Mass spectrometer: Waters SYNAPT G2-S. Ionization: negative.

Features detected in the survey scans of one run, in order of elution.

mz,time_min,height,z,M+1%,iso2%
352.829,1.37,5.5e2,-,-,-
254.990,1.37,4.9e2,-,-,-
472.780,1.37,3.5e2,-,-,-
217.987,1.37,3.4e2,-,-,-
749.063,1.37,3.3e2,-,-,-
338.853,1.37,3.0e2,-,-,-
601.128,1.37,1.9e2,-,-,-
164.935,1.37,1.6e2,-,-,-
139.039,1.37,1.5e2,-,-,-
264.078,1.37,1.4e2,-,-,-
287.831,1.37,1.2e2,-,-,-
440.082,1.39,9.3e2,-,-,-
247.838,1.39,7.2e2,-,-,-
142.086,1.39,4.3e2,-,-,-
254.855,1.39,4.2e2,-,-,-
270.828,1.39,3.1e2,-,-,-
771.058,1.39,2.9e2,-,-,-
278.880,1.39,2.5e2,-,-,-
426.068,1.39,1.8e2,-,-,-
307.951,1.40,1.5e3,-,-,-
186.077,1.40,1.3e3,-,-,-
116.928,1.40,2.6e2,-,-,-
412.090,1.40,2.6e2,-,-,-
323.927,1.40,2.2e2,-,-,-
192.980,1.40,2.2e2,-,-,-
141.018,1.40,2.0e2,-,-,-
260.872,1.40,1.9e2,-,-,-
238.878,1.40,1.4e2,-,-,-
144.066,1.42,9.4e2,-,-,-
108.045,1.42,6.4e2,-,-,-
439.075,1.42,4.3e2,-,-,-
155.034,1.42,3.8e2,-,-,-
324.930,1.42,3.0e2,-,-,-
100.076,1.42,2.7e2,-,-,-
151.887,1.42,2.0e2,-,-,-
305.048,1.42,1.9e2,-,-,-
402.072,1.42,1.8e2,-,-,-
389.769,1.42,1.5e2,-,-,-
358.077,1.44,1.7e3,-,-,-
439.015,1.44,1.0e3,-,-,-
